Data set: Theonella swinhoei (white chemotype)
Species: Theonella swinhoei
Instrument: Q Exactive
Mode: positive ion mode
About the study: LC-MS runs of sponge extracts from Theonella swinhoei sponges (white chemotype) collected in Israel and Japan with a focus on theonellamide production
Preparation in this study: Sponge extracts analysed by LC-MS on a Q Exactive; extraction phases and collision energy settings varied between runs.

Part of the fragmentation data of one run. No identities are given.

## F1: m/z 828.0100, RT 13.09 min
{123.0805, 0.170}
{161.1317, 0.131}
{173.1316, 0.106}
{183.1371, 0.350}
{223.1689, 1.000}
{224.1692, 0.140}
{263.2010, 0.179}
{298.2281, 0.153}
{442.1637, 0.196}

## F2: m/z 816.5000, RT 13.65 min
{121.9230, 0.040}
{223.1681, 0.065}
{275.1526, 0.082}
{310.0522, 0.079}
{382.7359, 0.068}
{406.8080, 0.077}
{484.4226, 0.075}
{784.9908, 0.127}
{794.0049, 0.890}
{794.5006, 1.000}
{795.0027, 0.505}

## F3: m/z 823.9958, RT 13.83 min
{149.1072, 0.045}
{285.9933, 0.060}
{299.7843, 0.069}
{367.2480, 0.077}
{367.2906, 0.076}
{576.4778, 0.087}
{717.4551, 0.098}
{807.0079, 0.583}
{807.5117, 1.000}
{808.0135, 0.714}
{808.5115, 0.131}

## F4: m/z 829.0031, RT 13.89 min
{495.3205, 0.040}
{511.3042, 0.042}
{613.3376, 0.045}
{664.8922, 0.085}
{665.3951, 0.071}
{717.4504, 0.146}
{718.4578, 0.066}
{798.0026, 0.073}
{798.5112, 0.210}
{799.5082, 0.044}
{807.0099, 0.796}
{807.5100, 1.000}
{808.0126, 0.493}
{808.5133, 0.300}

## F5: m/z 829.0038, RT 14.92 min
{127.9093, 0.047}
{377.3969, 0.065}
{402.8205, 0.061}
{448.6861, 0.069}
{487.2392, 0.070}
{798.0032, 0.112}
{807.0063, 0.812}
{807.5094, 1.000}
{808.0049, 0.699}
{808.5168, 0.262}
{809.0216, 0.104}

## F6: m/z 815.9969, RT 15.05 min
{530.2034, 0.055}
{637.6438, 0.069}
{690.4378, 0.076}
{738.5533, 0.066}
{793.9991, 0.862}
{794.5014, 1.000}
{795.0068, 0.682}
{795.5055, 0.242}

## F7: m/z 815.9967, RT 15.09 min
{116.8439, 0.032}
{147.0133, 0.041}
{154.0352, 0.033}
{162.8337, 0.046}
{243.9468, 0.046}
{256.7788, 0.052}
{321.0755, 0.057}
{709.4519, 0.087}
{793.9949, 0.457}
{794.5051, 1.000}
{795.0063, 0.508}
{795.5091, 0.386}

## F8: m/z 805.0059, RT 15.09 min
{134.1040, 0.109}
{155.1178, 0.200}
{183.1377, 0.277}
{184.0733, 1.000}
{223.1697, 0.213}
{398.2227, 0.248}
{406.2117, 0.261}
{533.2573, 0.878}
{534.2581, 0.344}
{680.6759, 0.207}

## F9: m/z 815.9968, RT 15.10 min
{144.9890, 0.024}
{406.2157, 0.037}
{445.0988, 0.032}
{457.3340, 0.034}
{594.3119, 0.037}
{709.4518, 0.177}
{785.4938, 0.048}
{794.0002, 1.000}
{794.5035, 0.991}
{795.0029, 0.461}
{795.5054, 0.200}
{796.0070, 0.049}

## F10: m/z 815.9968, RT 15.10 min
{213.7516, 0.032}
{269.7557, 0.038}
{513.3381, 0.054}
{709.4494, 0.158}
{794.0037, 0.926}
{794.5043, 1.000}
{795.0040, 0.536}
{795.5059, 0.248}
{796.0080, 0.065}

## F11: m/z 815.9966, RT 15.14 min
{143.1288, 0.035}
{161.8300, 0.037}
{175.0459, 0.039}
{207.8195, 0.043}
{219.1326, 0.036}
{618.5126, 0.058}
{709.4427, 0.059}
{784.9908, 0.067}
{794.0001, 1.000}
{794.5047, 0.796}
{794.9979, 0.457}
{795.5072, 0.185}

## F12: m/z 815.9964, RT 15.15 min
{181.0198, 0.047}
{183.1383, 0.063}
{709.4471, 0.101}
{710.4465, 0.075}
{794.0035, 1.000}
{794.5020, 0.904}
{795.0052, 0.365}
{795.5060, 0.263}

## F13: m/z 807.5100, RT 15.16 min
{155.1170, 0.116}
{184.0732, 0.807}
{212.1392, 0.106}
{242.1293, 0.100}
{270.1250, 0.136}
{398.2185, 0.153}
{451.8995, 0.136}
{533.2525, 0.676}
{534.2558, 0.469}
{601.2532, 0.145}
{805.5052, 1.000}
{807.5021, 0.832}

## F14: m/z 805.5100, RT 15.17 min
{127.1228, 0.022}
{147.1167, 0.029}
{155.1180, 0.160}
{183.1375, 0.058}
{223.1690, 0.071}
{270.1232, 0.030}
{398.2186, 0.149}
{406.2122, 0.052}
{533.2538, 0.438}
{534.2584, 0.079}
{569.4416, 0.037}
{805.5014, 1.000}

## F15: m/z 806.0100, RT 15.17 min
{155.1178, 0.216}
{183.1373, 0.072}
{319.0750, 0.105}
{339.8351, 0.089}
{398.2178, 0.431}
{399.2256, 0.123}
{453.2319, 0.099}
{470.5718, 0.097}
{533.2553, 1.000}
{534.2570, 0.459}
{612.6512, 0.125}
{733.4544, 0.101}
{778.9695, 0.097}

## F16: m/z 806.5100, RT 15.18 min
{142.8258, 0.053}
{155.1177, 0.301}
{184.0727, 0.103}
{190.9753, 0.054}
{195.1124, 0.056}
{212.1403, 0.055}
{267.2299, 0.064}
{270.1237, 0.120}
{398.2188, 0.110}
{533.2528, 0.579}
{534.2562, 0.280}
{806.5049, 1.000}

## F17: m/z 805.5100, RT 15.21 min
{134.0014, 0.036}
{155.1180, 0.088}
{183.1366, 0.057}
{273.9597, 0.050}
{350.1664, 0.056}
{398.2164, 0.085}
{533.2549, 0.368}
{534.2563, 0.087}
{580.3169, 0.070}
{805.5038, 1.000}

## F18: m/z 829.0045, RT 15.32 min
{148.8261, 0.055}
{169.0836, 0.057}
{360.0311, 0.084}
{386.6736, 0.088}
{501.3860, 0.086}
{692.3376, 0.091}
{805.4953, 0.345}
{805.9932, 0.134}
{807.0029, 0.938}
{807.5113, 1.000}
{808.0092, 0.431}
{808.5095, 0.183}

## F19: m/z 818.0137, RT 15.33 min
{123.0804, 0.222}
{135.1163, 0.163}
{147.1169, 0.221}
{155.1060, 0.231}
{159.1166, 0.180}
{183.1373, 0.520}
{187.1479, 0.221}
{223.1694, 0.485}
{243.1741, 0.224}
{406.2163, 0.260}
{411.9384, 0.208}
{547.2697, 1.000}
{594.3164, 0.324}
{682.3279, 0.251}

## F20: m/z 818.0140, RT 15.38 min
{149.1310, 0.236}
{177.8193, 0.180}
{183.1382, 0.393}
{184.0730, 0.311}
{223.1697, 0.463}
{373.6618, 0.215}
{398.2162, 0.367}
{489.8006, 0.251}
{547.2691, 1.000}
{813.5125, 0.281}

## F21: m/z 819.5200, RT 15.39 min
{121.1009, 0.040}
{155.1059, 0.053}
{155.1181, 0.041}
{183.1377, 0.072}
{184.0732, 0.283}
{223.1705, 0.059}
{341.8767, 0.041}
{371.2288, 0.052}
{398.2184, 0.199}
{417.2256, 0.051}
{457.0480, 0.042}
{547.2697, 0.425}
{594.3217, 0.064}
{819.5214, 1.000}

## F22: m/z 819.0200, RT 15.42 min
{149.1324, 0.128}
{155.1178, 0.170}
{183.1384, 0.313}
{184.0729, 0.247}
{223.1691, 0.174}
{243.0422, 0.167}
{262.1552, 0.127}
{263.2013, 0.125}
{270.1264, 0.180}
{328.2581, 0.151}
{398.2196, 0.198}
{547.2712, 1.000}
{594.8672, 0.213}
{649.2533, 0.154}

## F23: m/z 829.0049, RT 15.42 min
{119.1570, 0.050}
{377.3069, 0.085}
{799.5132, 0.119}
{807.0134, 0.436}
{807.5134, 0.969}
{808.0129, 1.000}
{808.5197, 0.545}

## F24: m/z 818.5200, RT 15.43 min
{121.1013, 0.164}
{123.0805, 0.309}
{149.1322, 0.188}
{161.1320, 0.214}
{183.1374, 0.938}
{223.1691, 0.495}
{263.2003, 0.290}
{380.2062, 0.250}
{398.2175, 0.418}
{547.2708, 1.000}
{594.3195, 0.537}
{646.3861, 0.458}
{680.9912, 0.306}
{737.2253, 0.277}

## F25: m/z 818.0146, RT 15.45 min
{147.1165, 0.177}
{177.1635, 0.133}
{183.1378, 0.617}
{223.1694, 1.000}
{245.1895, 0.187}
{263.1989, 0.215}
{322.1266, 0.153}
{406.2155, 0.301}
{409.4709, 0.183}
{547.2658, 0.244}
{556.0342, 0.150}
{594.3217, 0.632}
{664.3968, 0.202}
{800.6531, 0.207}

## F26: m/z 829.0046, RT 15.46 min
{121.1116, 0.042}
{272.2159, 0.055}
{275.8363, 0.053}
{328.0745, 0.063}
{382.0571, 0.068}
{798.0039, 0.105}
{807.0075, 0.819}
{807.5102, 1.000}
{808.0106, 0.739}
{808.5115, 0.334}

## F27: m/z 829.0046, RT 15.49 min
{140.1572, 0.023}
{329.8984, 0.033}
{340.1623, 0.032}
{534.7694, 0.039}
{735.4626, 0.209}
{797.9919, 0.130}
{798.5031, 0.138}
{799.0035, 0.153}
{799.5033, 0.055}
{807.0098, 0.882}
{807.5112, 1.000}
{808.0113, 0.619}
{808.5139, 0.416}
{809.0099, 0.149}

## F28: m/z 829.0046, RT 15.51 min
{342.6504, 0.027}
{498.3062, 0.030}
{559.3391, 0.036}
{705.8042, 0.033}
{735.4633, 0.123}
{736.4673, 0.037}
{798.0011, 0.060}
{798.5071, 0.142}
{799.0073, 0.062}
{807.0090, 0.778}
{807.5107, 1.000}
{808.0121, 0.682}
{808.5179, 0.260}
{809.0106, 0.039}

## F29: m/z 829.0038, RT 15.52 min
{735.4644, 0.095}
{736.4656, 0.039}
{789.0117, 0.034}
{790.0109, 0.025}
{798.0080, 0.061}
{798.5088, 0.109}
{799.0042, 0.082}
{805.4974, 0.078}
{805.9987, 0.070}
{807.0098, 0.975}
{807.5106, 1.000}
{808.0134, 0.574}
{808.5123, 0.215}
{809.0134, 0.032}

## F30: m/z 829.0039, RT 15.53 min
{513.3398, 0.032}
{735.4637, 0.105}
{736.4689, 0.069}
{798.0033, 0.087}
{798.5027, 0.113}
{799.0142, 0.062}
{799.5121, 0.031}
{805.9965, 0.035}
{807.0095, 0.927}
{807.5101, 1.000}
{808.0107, 0.498}
{808.5133, 0.302}
{809.0142, 0.122}
{814.2734, 0.030}
